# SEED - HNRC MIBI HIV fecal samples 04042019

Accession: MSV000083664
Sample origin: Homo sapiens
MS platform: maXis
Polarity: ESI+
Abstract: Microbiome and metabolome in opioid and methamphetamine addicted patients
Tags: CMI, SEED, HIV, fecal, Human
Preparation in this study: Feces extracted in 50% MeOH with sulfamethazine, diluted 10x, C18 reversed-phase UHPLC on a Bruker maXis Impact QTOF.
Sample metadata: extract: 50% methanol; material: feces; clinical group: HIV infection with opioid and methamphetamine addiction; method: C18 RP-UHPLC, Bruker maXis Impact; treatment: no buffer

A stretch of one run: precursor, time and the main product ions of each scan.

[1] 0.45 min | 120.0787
|质荷比|相对强度|
|---:|---:|
|77.037|53|
|78.041|4|
|81.032|5|
|91.052|51|
|92.055|3|
|93.065|3|
|95.047|4|
|102.045|10|
|103.052|100|
|104.056|14|
|105.043|25|
|118.063|13|
|120.078|16|

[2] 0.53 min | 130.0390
|质荷比|相对强度|
|---:|---:|
|85.018|23|
|87.033|12|
|112.029|18|
|113.013|100|
|130.040|32|

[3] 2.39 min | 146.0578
|质荷比|相对强度|
|---:|---:|
|64.977|4|
|91.051|6|
|117.054|9|
|122.022|4|
|128.048|100|
|129.048|13|
|146.059|12|

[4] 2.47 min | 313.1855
|质荷比|相对强度|
|---:|---:|
|84.080|5|
|110.071|7|
|112.075|4|
|134.057|6|
|140.064|6|
|149.067|11|
|185.126|6|
|211.106|10|
|295.176|8|
|311.157|17|
|311.195|14|
|313.184|100|

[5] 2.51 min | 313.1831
|质荷比|相对强度|
|---:|---:|
|72.079|7|
|110.068|7|
|111.053|6|
|112.036|13|
|129.097|6|
|149.069|6|
|193.095|23|
|211.106|50|
|212.092|6|
|311.159|100|
|313.182|22|

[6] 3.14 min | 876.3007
|质荷比|相对强度|
|---:|---:|
|84.042|7|
|109.027|20|
|126.053|79|
|127.036|8|
|163.058|15|
|168.065|20|
|198.073|8|
|205.070|12|
|212.091|10|
|216.087|7|
|235.078|9|
|240.086|36|
|257.089|9|
|258.095|54|
|276.106|100|
|277.109|19|
|438.163|20|
|876.302|13|

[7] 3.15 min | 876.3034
|质荷比|相对强度|
|---:|---:|
|84.043|8|
|97.027|10|
|109.027|21|
|126.053|100|
|127.039|8|
|163.058|9|
|168.064|16|
|187.057|9|
|198.073|10|
|205.069|14|
|235.077|12|
|240.086|25|
|258.095|42|
|259.099|8|
|276.107|99|
|277.110|17|
|438.159|18|
|876.308|19|

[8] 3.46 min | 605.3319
|质荷比|相对强度|
|---:|---:|
|70.063|14|
|86.093|19|
|129.100|11|
|136.075|16|
|155.080|34|
|159.089|8|
|187.102|10|
|227.057|45|
|228.063|10|
|229.153|21|
|233.073|11|
|245.067|51|
|247.071|10|
|263.079|34|
|268.165|24|
|415.163|100|
|416.167|23|
|433.244|20|

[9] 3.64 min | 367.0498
|质荷比|相对强度|
|---:|---:|
|154.065|6|
|183.066|100|
|184.072|32|
|185.081|13|
|204.019|18|
|205.022|7|
|218.036|32|
|219.043|7|
|220.047|13|
|244.015|5|
|244.050|11|
|245.045|6|
|246.030|63|
|247.034|13|
|248.027|23|
|263.059|6|
|264.045|9|
|280.020|9|

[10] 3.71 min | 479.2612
|质荷比|相对强度|
|---:|---:|
|86.094|11|
|120.079|24|
|171.112|8|
|173.093|8|
|180.100|100|
|181.102|13|
|183.080|8|
|185.162|12|
|201.124|13|
|213.157|9|
|232.100|9|
|247.142|8|
|291.134|7|
|301.144|7|
|305.188|7|
|377.212|7|
|399.213|7|
|407.215|7|

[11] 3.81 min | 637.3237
|质荷比|相对强度|
|---:|---:|
|343.164|33|
|344.172|100|
|345.175|22|
|346.176|3|
|468.248|2|
|469.257|17|
|470.260|7|
|512.237|12|
|513.242|4|
|637.323|39|

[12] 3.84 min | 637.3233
|质荷比|相对强度|
|---:|---:|
|136.075|7|
|180.099|9|
|287.137|11|
|305.148|8|
|343.165|38|
|344.171|100|
|345.175|26|
|413.119|7|
|469.259|19|
|470.260|6|
|510.220|17|
|512.240|22|
|513.240|5|
|633.840|31|
|634.341|28|
|634.844|18|
|635.308|5|
|637.323|42|

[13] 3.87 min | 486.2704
|质荷比|相对强度|
|---:|---:|
|126.091|5|
|138.090|8|
|156.073|5|
|168.066|11|
|180.099|13|
|182.082|6|
|196.107|7|
|229.154|5|
|343.171|5|
|345.142|33|
|349.141|11|
|358.196|4|
|359.195|100|
|360.196|22|
|361.186|30|
|362.187|7|
|484.282|30|
|486.269|10|

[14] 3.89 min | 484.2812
|质荷比|相对强度|
|---:|---:|
|84.078|9|
|110.070|15|
|120.079|17|
|126.089|17|
|138.089|15|
|156.075|15|
|168.061|11|
|180.099|17|
|182.081|16|
|196.107|49|
|199.149|8|
|321.218|9|
|345.143|16|
|349.141|12|
|359.195|100|
|360.198|17|
|361.194|14|
|438.292|11|

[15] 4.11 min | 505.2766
|质荷比|相对强度|
|---:|---:|
|126.089|4|
|144.079|4|
|180.099|49|
|181.103|8|
|210.113|10|
|225.164|6|
|261.154|4|
|326.157|9|
|345.181|6|
|361.137|11|
|362.143|6|
|433.208|4|
|470.260|5|
|487.268|7|
|488.271|6|
|503.267|10|
|503.290|12|
|505.276|100|

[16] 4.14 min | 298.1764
|质荷比|相对强度|
|---:|---:|
|83.084|75|
|124.074|23|
|126.089|87|
|152.068|55|
|160.072|19|
|166.084|99|
|178.085|34|
|180.100|52|
|211.123|29|
|212.129|40|
|213.136|29|
|225.138|37|
|226.141|18|
|270.135|18|
|271.143|30|
|272.151|45|
|285.157|100|
|286.167|26|

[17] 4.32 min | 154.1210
|质荷比|相对强度|
|---:|---:|
|93.069|5|
|95.084|40|
|154.121|100|

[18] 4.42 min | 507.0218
|质荷比|相对强度|
|---:|---:|
|120.082|8|
|125.058|9|
|161.135|7|
|169.016|5|
|180.101|6|
|200.034|9|
|222.021|17|
|240.028|100|
|241.029|7|
|242.026|6|
|273.222|10|
|326.014|5|
|399.285|8|
|400.286|7|
|461.211|5|
|466.240|5|
|505.316|21|
|507.020|27|

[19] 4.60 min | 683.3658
|质荷比|相对强度|
|---:|---:|
|176.105|8|
|194.116|47|
|204.101|29|
|220.096|21|
|266.100|100|
|267.103|21|
|268.114|12|
|293.184|12|
|303.170|41|
|304.174|9|
|319.202|24|
|320.204|10|
|345.177|8|
|383.292|16|
|391.188|19|
|419.312|12|
|595.350|9|
|631.348|8|

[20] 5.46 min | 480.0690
|质荷比|相对强度|
|---:|---:|
|248.025|11|
|249.030|26|
|334.021|21|
|336.016|10|
|355.041|40|
|356.044|11|
|357.039|10|
|375.047|100|
|376.049|24|
|377.043|48|
|403.039|10|
|404.080|16|
|405.088|19|
|407.074|10|
|440.057|10|
|460.062|100|
|461.066|25|
|462.059|41|

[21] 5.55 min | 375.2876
|质荷比|相对强度|
|---:|---:|
|135.114|26|
|147.114|29|
|161.131|24|
|183.065|18|
|184.074|43|
|217.027|31|
|218.033|28|
|219.042|28|
|233.062|51|
|238.046|23|
|248.008|100|
|250.018|34|
|253.069|29|
|260.008|25|
|266.015|21|
|268.031|43|
|270.029|29|
|357.277|29|

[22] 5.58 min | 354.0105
|质荷比|相对强度|
|---:|---:|
|95.084|9|
|109.098|16|
|119.083|10|
|121.099|10|
|133.100|18|
|135.114|10|
|145.099|86|
|147.114|21|
|149.131|41|
|159.116|14|
|161.130|12|
|199.146|27|
|201.161|17|
|213.162|15|
|215.177|11|
|227.178|14|
|309.256|100|
|310.260|29|

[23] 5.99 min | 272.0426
|质荷比|相对强度|
|---:|---:|
|102.126|5|
|168.080|7|
|184.205|4|
|186.220|40|
|270.313|100|

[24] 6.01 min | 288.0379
|质荷比|相对强度|
|---:|---:|
|176.025|3|
|184.078|3|
|205.035|4|
|218.037|6|
|225.039|7|
|225.074|3|
|260.008|7|
|288.038|100|

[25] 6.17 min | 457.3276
|质荷比|相对强度|
|---:|---:|
|161.133|6|
|189.162|5|
|205.125|5|
|455.314|5|
|457.326|100|

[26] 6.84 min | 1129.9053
|质荷比|相对强度|
|---:|---:|
|149.130|3|
|163.146|2|
|169.120|3|
|177.162|3|
|195.136|3|
|209.152|2|
|223.167|3|
|245.224|2|
|249.183|3|
|263.199|3|
|323.272|4|
|341.283|14|
|342.286|3|
|359.293|100|
|360.296|26|
|361.299|3|

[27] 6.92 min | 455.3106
|质荷比|相对强度|
|---:|---:|
|107.084|4|
|133.098|4|
|413.227|13|
|431.244|13|
|449.259|11|
|455.313|100|

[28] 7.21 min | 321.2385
|质荷比|相对强度|
|---:|---:|
|171.066|8|
|321.237|100|

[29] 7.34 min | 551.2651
|质荷比|相对强度|
|---:|---:|
|408.228|2|
|423.257|4|
|435.215|2|
|436.222|2|
|449.224|4|
|451.247|6|
|452.255|3|
|463.224|2|
|495.272|14|
|496.277|3|
|508.250|3|
|522.270|3|
|523.269|48|
|524.276|15|
|525.275|2|
|536.250|5|
|537.241|3|
|551.264|100|

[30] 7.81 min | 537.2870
|质荷比|相对强度|
|---:|---:|
|142.025|1|
|421.238|1|
|422.248|2|
|423.241|1|
|435.213|1|
|436.261|2|
|437.272|9|
|438.265|2|
|449.233|3|
|465.295|1|
|494.269|2|
|508.247|3|
|509.292|39|
|510.295|14|
|511.296|2|
|522.262|6|
|523.270|3|
|537.285|100|

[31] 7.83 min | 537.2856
|质荷比|相对强度|
|---:|---:|
|142.023|2|
|422.248|4|
|435.224|2|
|436.261|2|
|437.272|12|
|438.277|6|
|441.211|4|
|449.237|4|
|465.296|2|
|494.272|2|
|497.276|9|
|498.289|3|
|508.246|6|
|509.290|34|
|510.297|17|
|522.263|10|
|523.255|4|
|537.284|100|

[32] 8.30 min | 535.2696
|质荷比|相对强度|
|---:|---:|
|120.964|6|
|142.022|2|
|164.007|4|
|355.066|2|
|433.206|2|
|434.244|3|
|435.255|6|
|436.256|3|
|437.271|3|
|447.219|7|
|449.228|3|
|461.235|2|
|463.295|3|
|506.235|4|
|507.273|16|
|508.279|6|
|509.291|6|
|535.270|100|

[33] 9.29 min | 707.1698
|质荷比|相对强度|
|---:|---:|
|80.946|1|
|177.111|1|
|184.887|1|
|223.061|2|
|224.064|1|
|225.046|1|
|266.999|2|
|283.049|2|
|286.004|2|
|299.065|1|
|301.057|1|
|356.071|2|
|357.066|5|
|358.069|2|
|427.318|2|
|431.083|2|
|640.481|1|
|707.169|100|

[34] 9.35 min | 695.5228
|质荷比|相对强度|
|---:|---:|
|164.918|4|
|184.886|4|
|188.101|4|
|190.902|3|
|222.879|3|
|284.813|3|
|412.286|3|
|446.711|4|
|693.512|5|
|695.525|100|

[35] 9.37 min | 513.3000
|质荷比|相对强度|
|---:|---:|
|142.022|5|
|142.937|100|
|184.070|8|
|184.890|10|
|233.064|11|
|242.847|6|
|248.012|10|
|249.010|5|
|288.041|15|
|422.470|6|

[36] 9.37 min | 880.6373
|质荷比|相对强度|
|---:|---:|
|266.282|8|
|272.258|14|
|284.294|18|
|285.298|3|
|520.511|10|
|521.512|4|
|538.519|100|
|539.524|35|
|540.524|12|
|556.445|2|
|556.529|65|
|557.536|28|
|558.541|6|

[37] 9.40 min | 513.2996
|质荷比|相对强度|
|---:|---:|
|142.936|100|
|144.932|7|
|184.073|5|
|184.884|6|
|233.059|6|
|242.845|4|
|248.006|24|
|250.006|8|
|252.060|4|
|252.882|5|
|260.009|4|
|268.032|17|
|270.029|8|
|288.039|38|
|289.050|5|
|290.041|6|

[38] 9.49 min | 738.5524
|质荷比|相对强度|
|---:|---:|
|82.944|1|
|415.315|1|
|484.328|1|
|735.549|1|
|736.531|1|
|738.549|100|

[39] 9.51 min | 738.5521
|质荷比|相对强度|
|---:|---:|
|142.939|1|
|284.813|2|
|342.769|1|
|415.318|1|
|416.331|1|
|499.277|2|
|735.539|3|
|736.488|2|
|738.551|100|

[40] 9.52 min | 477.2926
|质荷比|相对强度|
|---:|---:|
|91.052|4|
|147.115|10|
|177.009|4|
|184.889|3|
|253.041|100|
|254.043|14|
|271.052|6|
|309.103|71|
|310.108|19|
|327.110|4|
|365.164|43|
|366.166|9|
|461.259|9|
|462.269|3|

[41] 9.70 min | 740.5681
|质荷比|相对强度|
|---:|---:|
|184.889|1|
|262.248|1|
|264.268|1|
|281.048|1|
|282.048|1|
|283.043|1|
|299.062|2|
|341.019|1|
|342.023|1|
|359.025|1|
|616.483|1|
|737.556|2|
|738.564|2|
|740.565|100|

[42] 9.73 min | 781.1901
|质荷比|相对强度|
|---:|---:|
|223.059|1|
|224.062|2|
|267.993|1|
|281.049|3|
|297.081|2|
|300.066|2|
|341.017|2|
|343.017|2|
|355.068|7|
|357.067|6|
|359.027|2|
|361.019|1|
|371.108|2|
|372.098|3|
|373.098|2|
|429.333|2|
|524.508|3|
|781.187|100|

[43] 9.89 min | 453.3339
|质荷比|相对强度|
|---:|---:|
|184.888|5|
|187.034|100|
|188.038|13|
|453.331|10|

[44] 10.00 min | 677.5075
|质荷比|相对强度|
|---:|---:|
|128.030|3|
|146.913|1|
|308.292|1|
|326.309|1|
|348.248|3|
|417.271|1|
|435.282|15|
|436.284|3|
|437.279|1|
|443.339|1|
|538.522|4|
|539.517|1|
|572.468|1|
|590.474|12|
|591.470|5|
|659.509|2|
|660.507|1|
|677.508|100|

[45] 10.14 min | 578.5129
|质荷比|相对强度|
|---:|---:|
|142.938|2|
|216.922|2|
|576.474|2|
|578.513|100|

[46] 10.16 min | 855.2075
|质荷比|相对强度|
|---:|---:|
|223.063|4|
|225.043|3|
|266.997|5|
|281.052|5|
|283.047|3|
|285.006|6|
|299.062|7|
|341.020|6|
|355.071|13|
|356.069|8|
|357.066|13|
|359.027|6|
|371.103|3|
|372.103|3|
|447.121|3|
|559.381|3|
|852.337|3|
|855.211|100|

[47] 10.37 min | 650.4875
|质荷比|相对强度|
|---:|---:|
|80.946|6|
|216.919|2|
|357.275|3|
|457.360|2|
|592.529|100|
|593.529|41|
|594.530|5|
|608.419|19|
|609.416|5|
|617.458|3|
|647.433|5|
|647.522|3|
|648.438|2|

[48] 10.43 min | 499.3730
|质荷比|相对强度|
|---:|---:|
|161.053|100|
|162.056|5|
|179.063|2|
|383.288|8|
|384.294|3|
|499.371|60|

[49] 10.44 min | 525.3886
|质荷比|相对强度|
|---:|---:|
|161.053|100|
|162.057|8|
|179.065|2|
|242.247|5|
|256.264|2|
|266.281|6|
|270.279|3|
|284.293|8|
|409.303|12|
|410.310|5|
|508.505|13|
|509.514|6|
|522.597|3|
|523.596|3|
|525.387|84|

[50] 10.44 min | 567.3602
|质荷比|相对强度|
|---:|---:|
|161.053|73|
|266.284|11|
|268.266|6|
|280.297|10|
|282.278|6|
|284.296|34|
|298.310|7|
|310.309|11|
|311.304|6|
|499.371|100|
|500.315|5|
|500.377|54|
|501.382|6|
|525.391|16|
|534.527|14|
|535.527|7|
|552.534|27|
|553.535|6|

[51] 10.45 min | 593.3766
|质荷比|相对强度|
|---:|---:|
|161.013|6|
|161.053|64|
|162.055|8|
|198.998|5|
|216.031|6|
|226.949|8|
|409.303|5|
|525.388|100|
|526.392|37|
|590.481|21|
|591.357|6|
|591.403|5|
|591.489|17|

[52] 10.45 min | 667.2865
|质荷比|相对强度|
|---:|---:|
|161.053|56|
|383.296|6|
|499.370|100|
|500.381|38|
|501.377|5|
|525.392|27|
|526.393|9|
|606.507|10|
|664.444|5|
|664.476|8|
|664.607|9|
|665.529|19|
|665.597|5|

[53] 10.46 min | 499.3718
|质荷比|相对强度|
|---:|---:|
|147.037|82|
|148.041|11|
|161.054|15|
|226.948|6|
|383.293|4|
|397.314|8|
|499.372|100|

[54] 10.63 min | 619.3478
|质荷比|相对强度|
|---:|---:|
|195.037|100|
|196.041|13|
|216.922|6|
|393.965|6|
|413.978|12|
|415.968|12|
|455.988|19|
|457.978|7|
|475.991|12|
|477.991|30|
|540.005|90|
|541.010|8|
|558.018|21|
|561.391|94|
|562.395|38|
|563.398|9|
|617.451|8|
|619.349|6|

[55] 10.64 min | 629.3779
|质荷比|相对强度|
|---:|---:|
|175.067|8|
|195.039|100|
|196.045|9|
|218.920|6|
|226.947|9|
|281.046|6|
|299.065|7|
|355.070|7|
|513.389|19|
|514.388|12|
|560.502|5|
|561.387|92|
|562.389|26|
|563.397|10|
|626.399|8|
|626.494|7|
|627.425|6|
|627.490|36|

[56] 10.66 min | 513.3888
|质荷比|相对强度|
|---:|---:|
|90.974|3|
|161.053|54|
|162.054|5|
|175.069|99|
|176.070|6|
|184.886|2|
|383.290|8|
|384.290|2|
|397.309|6|
|513.388|100|

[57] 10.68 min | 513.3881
|质荷比|相对强度|
|---:|---:|
|147.038|5|
|161.053|100|
|162.057|7|
|175.068|11|
|397.304|9|
|398.306|4|
|513.388|77|

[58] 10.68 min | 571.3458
|质荷比|相对强度|
|---:|---:|
|147.037|5|
|161.053|54|
|162.056|3|
|312.328|2|
|397.303|4|
|398.305|2|
|513.388|100|
|514.392|37|
|515.401|6|
|568.556|3|
|569.465|2|
|569.575|2|

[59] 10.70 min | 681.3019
|质荷比|相对强度|
|---:|---:|
|147.037|11|
|161.053|19|
|216.922|3|
|397.295|4|
|513.390|100|
|514.391|38|
|515.391|5|
|613.313|3|
|678.465|3|
|679.467|5|
|679.545|9|

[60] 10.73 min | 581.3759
|质荷比|相对强度|
|---:|---:|
|147.038|62|
|148.041|5|
|411.321|8|
|412.318|4|
|513.386|100|
|514.394|39|
|515.393|6|
|566.547|3|
|579.364|3|
